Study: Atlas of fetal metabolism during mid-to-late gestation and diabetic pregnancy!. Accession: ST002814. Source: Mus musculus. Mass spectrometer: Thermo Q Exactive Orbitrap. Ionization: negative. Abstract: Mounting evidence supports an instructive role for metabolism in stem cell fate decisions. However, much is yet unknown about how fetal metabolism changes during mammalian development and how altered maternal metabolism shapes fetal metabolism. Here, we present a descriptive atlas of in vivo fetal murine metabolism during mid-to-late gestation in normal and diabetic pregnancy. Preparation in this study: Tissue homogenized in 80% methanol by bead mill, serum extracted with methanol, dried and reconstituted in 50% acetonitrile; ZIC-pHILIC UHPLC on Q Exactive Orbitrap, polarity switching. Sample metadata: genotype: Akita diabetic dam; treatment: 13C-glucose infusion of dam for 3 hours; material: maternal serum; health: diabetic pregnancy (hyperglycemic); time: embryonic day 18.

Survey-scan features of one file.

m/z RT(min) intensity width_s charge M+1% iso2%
419.066 8.50 1.9e6 29 1 15 6
87.007 8.50 6.2e5 35 1 5 -
147.028 8.55 8.7e6 20 1 9 4
117.018 8.61 1.8e6 22 1 13 7
353.148 8.66 1.2e6 29 - - -
427.963 8.66 7.4e5 63 - - -
357.102 8.66 7.1e5 22 1 14 -
145.013 8.82 6.6e6 19 - - -
101.023 8.82 1.5e6 19 - - -
146.016 8.82 1.4e6 19 1 3 18
147.019 8.82 9.8e5 19 - - -
193.034 8.82 9.6e5 54 1 13 6
78.957 8.87 2.0e6 10 - - -
307.006 8.87 1.0e6 13 - - -
288.995 8.87 8.7e5 13 1 7 -
503.159 8.87 5.5e5 23 1 19 5
96.968 8.98 5.2e7 22 1 0 1
194.945 8.98 3.5e7 19 1 0 1
292.922 8.98 1.9e7 19 1 0 2
176.934 8.98 8.4e6 19 - - -
78.957 8.98 4.6e6 19 - - -
390.899 8.98 4.1e6 19 1 1 3
512.820 8.98 2.2e6 22 1 5 4
610.797 8.98 1.2e6 22 1 5 6
488.875 8.98 1.0e6 19 - - -
414.844 8.98 6.3e5 25 1 5 -
103.002 8.98 6.2e5 19 1 10 -
179.054 9.04 1.2e6 22 1 7 -
258.991 9.04 8.1e5 26 1 10 4
96.957 9.04 7.1e5 19 - - -
356.967 9.04 6.5e5 22 1 11 -
134.016 9.09 1.3e7 13 1 3 29
133.012 9.14 5.6e7 25 - - -
135.019 9.14 6.6e6 19 - - -
115.002 9.14 4.0e6 22 1 16 8
190.034 9.14 2.6e6 22 1 6 1
261.006 9.14 1.6e6 25 1 9 4
230.990 9.14 7.6e5 19 1 22 11
358.983 9.14 7.3e5 22 1 10 4
412.880 9.20 6.5e5 35 - - -
411.028 9.35 5.7e5 41 1 22 -
207.013 9.40 7.6e6 22 1 7 1
135.028 9.46 1.0e7 25 1 6 -
389.059 9.51 9.7e6 28 1 11 3
425.079 9.51 1.3e6 16 1 15 -
499.104 9.56 6.9e5 22 1 18 -
291.070 9.61 2.2e7 12 - - -
329.029 9.61 2.3e6 31 1 11 -
353.009 9.61 2.2e6 25 1 16 6
114.054 9.61 1.1e6 12 - - -
291.082 9.66 7.9e8 28 1 11 2
145.036 9.66 1.0e8 22 1 1 -
583.174 9.66 2.9e7 19 1 22 5
123.042 9.66 2.5e7 22 1 1 -
145.538 9.66 1.1e7 22 1 2 -
143.081 9.66 3.8e6 19 1 8 24
187.071 9.66 2.5e6 22 1 8 -
164.010 9.66 1.5e6 25 2 11 -
230.996 9.66 1.2e6 28 1 10 9
247.092 9.66 1.1e6 28 - - -
273.072 9.66 1.0e6 25 1 15 -
627.092 9.66 1.0e6 19 1 32 -
272.064 9.66 9.5e5 22 - - -
176.000 9.66 9.2e5 25 - - -
101.047 9.66 8.0e5 22 - - -
173.091 9.66 6.5e5 22 - - -
88.038 9.66 6.0e5 25 - - -
621.121 9.66 5.6e5 25 1 21 -
291.134 9.72 5.8e6 28 1 10 -
291.026 9.72 5.4e6 22 1 13 -
291.214 9.72 5.0e6 25 1 10 -
290.955 9.72 3.5e6 25 - - -
123.543 9.72 2.2e6 19 - - -
203.066 9.72 2.0e6 22 1 11 -
72.770 9.72 2.0e6 28 - - -
145.017 9.72 1.2e6 16 - - -
523.087 9.72 1.1e6 25 1 23 -
343.994 9.72 7.1e5 38 - - -
145.031 9.72 6.7e5 22 - - -
144.992 9.72 6.1e5 25 - - -
291.141 9.77 3.3e6 28 1 10 -
427.964 9.77 2.1e6 38 1 10 14
291.209 9.77 1.5e6 16 - - -
313.064 9.77 1.1e6 48 1 12 -
291.118 9.77 6.2e5 22 - - -
291.094 9.82 1.1e7 19 1 10 -
145.056 9.82 6.8e5 22 - - -
291.035 9.87 1.6e6 25 - - -
291.219 9.87 1.5e6 32 - - -
209.029 9.98 1.6e6 35 - - -
605.154 10.09 9.4e5 26 1 22 5
254.980 10.14 1.1e7 26 1 8 4
88.986 10.19 9.3e5 16 1 2 -
389.049 10.25 1.1e7 13 1 11 4
194.926 10.41 3.7e7 20 1 0 9
96.958 10.41 2.8e7 20 1 0 5
314.876 10.41 1.4e6 23 - - -
89.023 10.41 5.9e5 387 - - -
195.925 10.41 5.8e5 20 - - -
216.908 10.46 2.6e6 30 - - -
173.008 10.52 7.0e6 20 - - -
129.018 10.52 2.2e6 20 - - -
174.011 10.52 1.9e6 20 - - -
175.014 10.52 1.2e6 20 - - -
130.021 10.52 6.8e5 20 - - -
288.986 10.69 2.8e6 13 1 25 18
190.992 10.69 6.8e5 23 - - -
191.027 10.69 6.4e5 20 1 11 12
190.950 10.69 6.2e5 16 - - -
191.018 10.74 1.1e8 20 - - -
192.021 10.74 2.8e7 20 - - -
193.025 10.74 2.0e7 20 - - -
194.028 10.74 6.4e6 20 - - -
111.007 10.74 3.2e6 20 1 16 8
195.032 10.74 1.8e6 20 1 20 3
310.968 10.74 9.6e5 20 1 25 20
87.007 10.74 5.6e5 23 - - -
405.027 10.85 8.0e5 23 - - -
166.053 11.60 1.0e6 104 - - -
145.096 11.84 5.8e6 14 - - -
145.097 12.00 3.3e7 20 1 6 -
313.184 12.00 1.6e6 26 1 13 1
185.089 12.00 1.0e6 37 1 6 -
265.056 12.00 9.6e5 33 1 6 -
116.927 12.00 7.3e5 47 - - -
319.062 12.06 5.5e5 43 1 9 6
94.979 12.17 1.6e6 136 - - -
166.053 12.17 1.0e6 93 - - -
173.103 12.55 1.2e7 29 1 9 1
131.081 12.55 8.5e5 29 1 6 -
347.214 12.55 8.1e5 23 1 16 3
369.196 12.55 7.9e5 26 1 17 3
521.325 12.55 5.6e5 20 1 24 7
195.085 12.61 1.0e6 43 1 8 1
187.119 12.93 7.8e5 30 1 7 -
238.891 13.75 7.0e5 39 - - -
94.979 14.10 1.5e6 46 - - -
166.053 14.10 1.0e6 57 - - -
94.979 14.45 1.5e6 35 - - -
166.053 14.63 1.1e6 39 - - -
166.053 14.98 1.0e6 42 1 5 -
94.979 15.10 1.6e6 35 - - -
172.956 15.10 6.6e5 134 - - -
94.979 15.75 1.6e6 24 - - -
100.984 15.97 1.8e6 38 - - -
82.973 16.42 7.4e5 13 - - -
123.002 16.42 6.9e5 33 - - -
188.868 16.42 6.5e5 23 - - -
189.006 16.42 5.5e5 26 - - -
718.758 16.48 1.2e6 26 1 9 -
80.010 16.48 1.2e6 33 - - -
314.899 16.48 9.8e5 20 - - -
122.980 16.48 9.4e5 23 - - -
246.941 16.48 9.0e5 23 - - -
930.686 16.48 8.5e5 20 - - -
348.386 16.48 8.5e5 17 2 56 -
188.966 16.48 8.3e5 26 - - -
122.929 16.48 7.3e5 23 - - -
665.776 16.48 7.2e5 30 - - -
100.995 16.48 6.5e5 33 - - -
228.968 16.48 6.2e5 26 - - -
188.938 16.54 8.6e7 26 1 2 1
122.966 16.54 8.1e7 30 1 1 1
228.931 16.54 7.5e7 26 1 2 1
100.984 16.54 4.8e7 33 1 1 1
294.902 16.54 4.3e7 20 1 4 2
334.895 16.54 3.3e7 20 1 4 2
400.866 16.54 3.1e7 20 1 5 2
166.956 16.54 3.1e7 26 1 2 1
206.949 16.54 2.2e7 26 1 2 1
162.958 16.54 2.1e7 26 1 1 1
184.966 16.54 2.0e7 26 1 2 1
140.976 16.54 1.8e7 26 1 1 1
312.913 16.54 1.1e7 23 1 3 2
347.884 16.54 9.9e6 17 1 5 -
440.858 16.54 9.7e6 20 1 4 3
144.974 16.54 9.2e6 33 1 2 1
272.921 16.54 7.8e6 23 1 3 2
367.880 16.54 7.5e6 17 1 4 -
171.959 16.54 6.5e6 26 1 2 -
506.830 16.54 5.9e6 20 1 7 2
612.794 16.54 4.8e6 17 1 8 3
277.923 16.54 2.9e6 20 1 4 -
546.822 16.54 2.2e6 20 1 7 -
824.722 16.54 2.2e6 20 1 10 5
145.982 16.54 2.2e6 26 - - -
378.884 16.54 2.2e6 20 1 5 -
484.848 16.54 2.1e6 20 1 7 -
268.923 16.54 1.8e6 20 - - -
237.931 16.54 1.5e6 23 - - -
96.987 16.54 1.4e6 30 - - -
356.903 16.54 1.1e6 23 - - -
100.000 16.54 1.1e6 30 - - -
343.895 16.54 8.6e5 20 - - -
559.812 16.54 8.5e5 26 - - -
368.382 16.54 6.9e5 17 2 46 -
187.954 16.54 6.4e5 26 - - -
253.926 16.54 6.4e5 23 - - -
579.807 16.54 6.3e5 30 - - -
401.368 16.54 5.8e5 17 - - -
165.972 16.59 6.9e5 23 - - -
355.871 16.64 2.4e6 13 1 10 -
408.853 16.64 1.9e6 13 - - -
522.803 16.64 1.8e6 16 - - -
375.867 16.64 1.6e6 13 - - -
628.768 16.64 1.2e6 13 - - -
562.796 16.64 9.2e5 13 - - -
122.981 16.64 8.2e5 30 - - -
840.696 16.64 5.6e5 16 - - -
310.876 16.69 1.3e7 16 1 3 6
350.868 16.69 8.3e6 20 1 4 7
416.840 16.69 7.5e6 16 1 6 6
456.832 16.69 2.6e6 16 - - -
500.822 16.69 9.7e5 16 - - -
363.858 16.69 8.4e5 13 - - -
394.858 16.69 8.2e5 13 - - -
372.876 16.69 7.8e5 16 - - -
328.887 16.69 7.1e5 16 - - -
293.897 16.69 6.0e5 16 - - -
244.905 16.75 2.1e7 19 1 2 6
432.814 16.75 4.6e6 16 1 6 10
288.894 16.75 3.4e6 19 1 3 6
472.806 16.75 1.5e6 13 - - -
538.777 16.75 1.3e6 13 - - -
516.795 16.75 9.0e5 13 - - -
204.912 16.81 3.8e7 36 1 2 6
326.850 16.81 8.1e6 27 1 3 13
366.842 16.81 4.5e6 23 1 4 14
154.914 16.81 3.7e6 10 - - -
448.788 16.81 2.8e6 27 1 6 20
222.922 16.81 1.1e6 36 - - -
388.850 16.81 9.8e5 30 - - -
178.932 16.81 9.6e5 36 - - -
187.933 16.81 9.0e5 33 - - -
554.751 16.81 8.5e5 13 - - -
488.780 16.81 8.5e5 20 - - -
410.832 16.81 8.0e5 23 - - -
532.769 16.81 7.8e5 20 - - -
138.940 16.86 3.0e7 40 1 1 7
100.984 16.86 2.5e7 27 - - -
182.930 16.86 1.7e7 36 1 2 7
260.879 16.86 1.2e7 30 1 2 14
200.940 16.86 5.4e6 40 1 2 7
156.950 16.86 3.6e6 40 - - -
304.868 16.86 3.6e6 30 - - -
382.816 16.86 2.8e6 27 1 4 21
426.806 16.86 9.1e5 30 - - -
548.743 16.86 6.2e5 23 - - -
306.866 16.86 5.7e5 30 - - -
116.958 16.91 3.8e7 37 1 1 7
220.886 16.91 2.7e7 27 1 2 14
160.948 16.91 1.5e7 30 1 2 8
198.904 16.91 1.1e7 27 1 2 13
72.968 16.91 9.5e6 16 - - -
276.852 16.91 5.6e6 23 1 2 20
342.824 16.91 5.1e6 23 1 4 21
320.842 16.91 4.0e6 23 1 4 20
139.974 16.91 2.7e6 30 - - -
95.984 16.91 2.4e6 30 - - -
358.798 16.91 2.2e6 20 1 4 29
282.886 16.91 1.9e6 27 1 4 14
464.761 16.91 1.8e6 23 1 6 25
398.790 16.91 1.4e6 23 - - -
404.824 16.91 1.4e6 23 1 5 20
442.780 16.91 9.3e5 23 - - -
480.735 16.91 8.0e5 20 - - -
161.956 16.91 6.8e5 40 - - -
238.896 16.91 6.7e5 27 - - -
74.966 16.91 6.5e5 33 - - -
236.860 16.97 8.2e6 20 1 2 21
154.914 16.97 7.2e6 17 1 1 13
216.914 16.97 1.6e6 27 - - -
336.816 16.97 1.4e6 20 - - -
260.904 16.97 1.3e6 27 - - -
298.860 16.97 1.3e6 20 - - -
420.798 16.97 1.1e6 20 - - -
292.826 16.97 7.6e5 20 - - -
254.871 16.97 6.3e5 20 - - -
72.968 17.14 8.8e6 27 - - -
140.976 17.14 3.3e6 27 - - -
100.984 17.25 1.8e7 26 - - -
72.968 17.47 4.2e6 20 - - -
154.914 17.53 2.0e6 24 - - -
94.991 18.29 6.2e5 70 - - -
94.991 18.59 6.8e5 18 - - -
166.053 18.65 8.3e5 78 - - -
94.979 18.95 1.4e6 18 - - -
94.991 18.95 7.3e5 21 - - -
166.053 19.25 9.1e5 36 - - -
94.991 19.43 7.6e5 18 - - -
166.053 19.66 9.9e5 25 - - -
94.991 19.78 8.0e5 25 - - -
94.991 20.50 8.1e5 36 - - -
166.053 20.62 1.1e6 57 - - -
94.991 20.67 7.8e5 18 - - -
166.053 21.15 1.1e6 32 - - -
166.053 21.44 1.1e6 17 - - -
94.991 21.85 7.6e5 14 - - -
166.053 21.96 1.2e6 62 - - -
94.991 22.20 8.0e5 41 - - -
94.979 22.71 2.1e6 246 - - -
172.956 22.94 7.9e5 31 - - -
166.053 23.16 1.8e6 51 - - -
94.979 23.39 2.3e6 116 - - -
166.053 24.10 1.8e6 47 - - -
94.979 24.81 1.9e6 64 - - -
